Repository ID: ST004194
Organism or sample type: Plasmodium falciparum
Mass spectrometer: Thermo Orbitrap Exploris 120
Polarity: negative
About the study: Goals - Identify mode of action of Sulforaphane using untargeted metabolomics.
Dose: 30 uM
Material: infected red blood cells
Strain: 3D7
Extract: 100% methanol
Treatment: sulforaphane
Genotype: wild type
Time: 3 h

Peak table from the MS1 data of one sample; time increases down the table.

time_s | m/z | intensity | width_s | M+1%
725 | 326.989 | 9.5e4 | 5 | -
725 | 283.256 | 8.4e4 | 7 | -
725 | 483.211 | 7.0e4 | 10 | -
725 | 695.843 | 6.8e4 | 5 | -
726 | 265.148 | 7.6e4 | 13 | -
726 | 371.066 | 6.8e4 | 9 | -
727 | 356.999 | 3.9e5 | 10 | -
727 | 389.177 | 3.9e5 | 9 | 19
727 | 169.850 | 2.5e5 | 20 | -
727 | 740.768 | 7.3e4 | 6 | -
727 | 673.861 | 6.9e4 | 5 | -
728 | 403.192 | 2.0e5 | 9 | -
728 | 171.848 | 1.0e5 | 17 | -
728 | 1006.710 | 9.9e4 | 8 | -
728 | 194.940 | 9.7e4 | 6 | -
728 | 653.782 | 8.0e4 | 7 | -
728 | 702.791 | 7.0e4 | 5 | -
728 | 316.910 | 6.7e4 | 8 | -
729 | 375.161 | 6.1e5 | 9 | 18
729 | 690.798 | 4.7e5 | 8 | -
729 | 799.766 | 3.1e5 | 7 | -
729 | 512.823 | 2.2e5 | 5 | -
729 | 222.765 | 2.1e5 | 12 | -
729 | 777.784 | 1.7e5 | 6 | -
729 | 224.763 | 1.6e5 | 13 | -
729 | 167.851 | 1.6e5 | 19 | -
729 | 178.815 | 1.4e5 | 21 | -
729 | 194.952 | 1.4e5 | 8 | -
729 | 751.759 | 1.3e5 | 5 | -
729 | 662.989 | 1.3e5 | 9 | -
729 | 642.791 | 1.2e5 | 7 | -
729 | 717.804 | 1.1e5 | 5 | -
729 | 631.800 | 1.0e5 | 4 | -
729 | 691.780 | 9.1e4 | 5 | -
729 | 176.941 | 8.5e4 | 6 | -
729 | 378.981 | 8.4e4 | 13 | -
729 | 534.805 | 7.5e4 | 6 | -
729 | 593.802 | 7.5e4 | 6 | -
729 | 220.767 | 7.5e4 | 10 | -
729 | 570.839 | 7.3e4 | 5 | -
729 | 909.715 | 6.8e4 | 5 | -
729 | 784.732 | 6.6e4 | 7 | -
730 | 390.900 | 6.1e5 | 6 | -
730 | 510.859 | 5.8e5 | 8 | -
730 | 728.795 | 5.2e5 | 7 | -
730 | 848.754 | 4.0e5 | 7 | -
730 | 254.913 | 3.9e5 | 9 | -
730 | 581.830 | 3.8e5 | 7 | -
730 | 968.713 | 3.7e5 | 7 | -
730 | 158.925 | 3.1e5 | 8 | -
730 | 788.775 | 3.0e5 | 6 | -
730 | 946.731 | 2.7e5 | 5 | -
730 | 334.880 | 2.5e5 | 7 | -
730 | 826.773 | 2.3e5 | 5 | -
730 | 608.836 | 2.2e5 | 7 | -
730 | 668.815 | 2.0e5 | 5 | -
730 | 908.734 | 2.0e5 | 7 | -
730 | 414.846 | 1.9e5 | 5 | -
730 | 837.763 | 1.8e5 | 5 | -
730 | 762.750 | 1.5e5 | 5 | -
730 | 775.475 | 1.4e5 | 11 | -
730 | 294.928 | 1.3e5 | 6 | -
730 | 886.752 | 1.2e5 | 5 | -
730 | 488.878 | 1.2e5 | 5 | -
730 | 833.720 | 1.0e5 | 7 | -
730 | 924.749 | 1.0e5 | 5 | -
730 | 920.704 | 9.7e4 | 5 | -
730 | 713.761 | 9.1e4 | 8 | -
730 | 995.720 | 8.9e4 | 5 | -
730 | 935.740 | 8.9e4 | 4 | -
730 | 882.708 | 8.9e4 | 7 | -
730 | 980.683 | 8.9e4 | 7 | -
730 | 811.738 | 8.7e4 | 5 | -
730 | 849.735 | 8.5e4 | 5 | -
730 | 550.309 | 8.5e4 | 10 | -
730 | 198.893 | 7.8e4 | 10 | -
730 | 436.828 | 6.7e4 | 5 | -
730 | 641.809 | 4.9e5 | 8 | -
730 | 592.821 | 4.1e5 | 10 | -
730 | 679.807 | 3.5e5 | 7 | -
730 | 739.786 | 3.2e5 | 7 | -
730 | 859.745 | 3.1e5 | 7 | -
730 | 810.757 | 2.7e5 | 8 | -
730 | 897.743 | 1.9e5 | 7 | -
730 | 957.722 | 1.9e5 | 5 | -
730 | 178.940 | 1.8e5 | 7 | -
730 | 619.827 | 1.7e5 | 6 | -
730 | 236.903 | 1.4e5 | 8 | -
730 | 702.770 | 1.3e5 | 8 | -
730 | 1039.683 | 1.2e5 | 7 | -
730 | 1028.692 | 1.1e5 | 9 | -
730 | 706.814 | 1.1e5 | 5 | -
730 | 1017.702 | 1.0e5 | 7 | -
730 | 871.717 | 1.0e5 | 5 | -
730 | 953.678 | 8.5e4 | 5 | -
730 | 527.958 | 8.2e4 | 15 | -
730 | 276.895 | 7.9e4 | 9 | -
730 | 983.367 | 7.9e4 | 5 | -
730 | 773.740 | 7.7e4 | 9 | -
730 | 543.030 | 6.7e4 | 6 | -
